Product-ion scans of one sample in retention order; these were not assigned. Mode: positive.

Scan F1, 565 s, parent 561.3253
[124.0891, 31] / [282.2758, 71] / [310.3106, 62] / [327.3358, 22] / [446.2475, 12] / [559.1313, 13] / [559.3209, 15] / [559.3798, 93] / [559.5107, 19] / [561.3226, 100]

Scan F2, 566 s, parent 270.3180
[81.0333, 39] / [85.1023, 100] / [97.0972, 45] / [124.0831, 73] / [131.9279, 57] / [142.1219, 59] / [187.0978, 50] / [204.8936, 55] / [254.2458, 68]

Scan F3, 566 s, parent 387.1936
[118.0828, 4] / [281.7799, 8] / [299.0569, 5] / [341.1830, 5] / [368.3268, 4] / [385.2567, 18] / [387.1978, 100]

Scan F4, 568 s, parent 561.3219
[124.0854, 50] / [259.1679, 8] / [282.2830, 32] / [310.3128, 34] / [426.3560, 10] / [515.3184, 16] / [558.4138, 8] / [559.2123, 9] / [559.3777, 100] / [559.5098, 22]

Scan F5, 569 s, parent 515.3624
[180.8785, 7] / [256.2526, 8] / [283.2828, 6] / [290.1104, 9] / [406.9649, 9] / [500.2585, 7] / [512.5092, 19] / [513.4086, 8] / [513.4891, 8] / [515.3571, 100]

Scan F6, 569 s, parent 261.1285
[147.0781, 9] / [192.0199, 5] / [215.1228, 7] / [220.1674, 7] / [261.1297, 100]

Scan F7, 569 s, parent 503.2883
[102.0559, 8] / [147.1173, 7] / [246.8396, 9] / [296.8132, 7] / [400.2293, 8] / [459.3750, 10] / [487.2679, 8] / [501.3216, 17] / [501.3940, 12] / [503.2838, 100]

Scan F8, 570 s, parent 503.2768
[137.1286, 5] / [163.0779, 5] / [168.0771, 5] / [283.0545, 6] / [327.3043, 5] / [399.2475, 6] / [501.2976, 11] / [501.3355, 12] / [501.3893, 5] / [503.2799, 100]

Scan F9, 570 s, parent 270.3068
[149.0702, 100]

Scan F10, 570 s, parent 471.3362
[75.0322, 6] / [140.0684, 5] / [182.9895, 5] / [275.2674, 4] / [300.1591, 4] / [424.3390, 5] / [426.3199, 4] / [468.5420, 5] / [469.3702, 5] / [471.3315, 100]

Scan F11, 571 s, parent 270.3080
[85.0956, 65] / [123.0774, 95] / [162.9851, 100] / [226.2484, 46] / [235.1992, 81]

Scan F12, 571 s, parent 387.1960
[151.0702, 4] / [152.1262, 6] / [241.9808, 5] / [284.1561, 5] / [341.1945, 25] / [366.8631, 6] / [371.3996, 7] / [385.2532, 36] / [385.2919, 17] / [387.2013, 100]

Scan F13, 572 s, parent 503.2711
[139.0740, 54] / [187.0089, 56] / [248.8556, 44] / [283.2294, 48] / [402.4706, 61] / [429.2666, 44] / [457.2801, 62] / [464.1101, 48] / [501.3356, 100] / [501.5253, 66]

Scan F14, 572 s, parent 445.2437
[165.0899, 10] / [211.1457, 8] / [249.1075, 7] / [274.1153, 6] / [277.0433, 9] / [399.2448, 46] / [400.2518, 8] / [429.0885, 7] / [443.3343, 57] / [445.2391, 100]

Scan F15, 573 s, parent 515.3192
[132.0364, 65] / [167.0585, 55] / [185.1913, 88] / [217.1070, 100] / [256.2697, 65] / [275.9736, 57] / [458.3467, 65] / [512.5035, 84] / [513.3549, 86] / [513.5089, 71]

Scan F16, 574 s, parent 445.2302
[175.1367, 25] / [199.0792, 27] / [299.1672, 27] / [341.1899, 11] / [366.2306, 12] / [399.2485, 44] / [400.2499, 41] / [443.1632, 26] / [443.3274, 100] / [443.3794, 19]

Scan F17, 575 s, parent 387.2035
[90.9755, 6] / [283.1573, 10] / [339.3413, 8] / [341.1948, 26] / [368.3043, 5] / [371.2372, 7] / [376.8371, 7] / [385.2569, 29] / [385.2950, 19] / [387.2007, 100]

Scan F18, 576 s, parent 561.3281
[89.9792, 5] / [112.0841, 5] / [124.0891, 8] / [230.0217, 4] / [282.2815, 15] / [310.3112, 10] / [473.2695, 6] / [559.3821, 100] / [559.5151, 23] / [561.3254, 65]

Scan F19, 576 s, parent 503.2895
[162.0682, 4] / [175.1512, 5] / [181.0836, 3] / [313.9631, 3] / [457.2746, 12] / [485.3613, 5] / [500.3875, 4] / [501.3336, 9] / [501.3844, 5] / [503.2834, 100]

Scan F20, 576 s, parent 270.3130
[85.1023, 6] / [100.1231, 5] / [109.0264, 3] / [172.1656, 6] / [189.1106, 7] / [194.1311, 7] / [207.9248, 8] / [213.0596, 6] / [253.1800, 5] / [270.3163, 100]

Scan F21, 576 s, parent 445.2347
[101.0963, 20] / [226.1180, 15] / [299.1617, 30] / [323.9310, 20] / [341.1953, 31] / [399.2350, 68] / [400.1828, 16] / [443.2595, 39] / [443.2951, 40] / [443.3348, 100]

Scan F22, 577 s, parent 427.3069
[167.0713, 5] / [177.0899, 8] / [183.1506, 9] / [267.1253, 8] / [336.3241, 9] / [369.1250, 7] / [381.3343, 7] / [424.4876, 5] / [425.4809, 6] / [427.3045, 100]

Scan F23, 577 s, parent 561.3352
[282.2785, 18] / [299.2994, 9] / [310.3090, 26] / [311.3069, 10] / [500.2331, 13] / [515.3178, 17] / [515.4095, 9] / [559.3783, 100] / [559.5193, 16] / [561.3282, 88]

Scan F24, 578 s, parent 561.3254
[282.2771, 15] / [310.3089, 18] / [327.3338, 7] / [333.2436, 7] / [515.3210, 12] / [559.3027, 10] / [559.3797, 81] / [559.4647, 7] / [559.5098, 18] / [561.3237, 100]

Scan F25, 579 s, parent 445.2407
[83.0869, 5] / [165.0960, 5] / [199.0735, 5] / [271.0258, 5] / [300.1672, 5] / [357.1985, 5] / [399.2379, 45] / [443.2989, 20] / [443.3377, 38] / [445.2414, 100]

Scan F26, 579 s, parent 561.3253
[97.1061, 11] / [327.3366, 9] / [457.2732, 10] / [515.3214, 17] / [547.6859, 11] / [559.2988, 7] / [559.3829, 100] / [559.5206, 14] / [559.5475, 11] / [561.3234, 85]

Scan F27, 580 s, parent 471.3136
[153.0024, 91] / [212.1928, 84] / [262.1624, 53] / [421.7989, 100] / [468.2643, 53] / [468.3534, 72] / [468.5235, 69] / [469.2182, 81] / [469.2516, 63] / [469.3030, 72]

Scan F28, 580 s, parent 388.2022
[107.9674, 35] / [134.0585, 20] / [225.1436, 24] / [330.9429, 26] / [341.1891, 33] / [342.1945, 21] / [373.1136, 23] / [386.2657, 49] / [386.3015, 21] / [388.2005, 100]

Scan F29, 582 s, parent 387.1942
[95.0826, 16] / [237.1474, 19] / [318.9930, 34] / [325.3551, 21] / [341.1950, 100] / [369.2338, 18] / [384.9932, 22] / [385.2465, 97] / [385.3156, 30]

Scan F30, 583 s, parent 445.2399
[136.0467, 7] / [205.1332, 8] / [299.1662, 9] / [341.1969, 14] / [399.2462, 19] / [400.2395, 9] / [401.1312, 9] / [443.3010, 24] / [443.3362, 37] / [445.2390, 100]

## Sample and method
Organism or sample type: Homo sapiens
Acquired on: maXis impact HD
Material: stool (fecal swab)
Method: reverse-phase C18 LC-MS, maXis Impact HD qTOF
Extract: 90% ethanol-water
Data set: American Gut Phase 1 - Metabolomics
Keywords: human, stool, fecal, metabolome
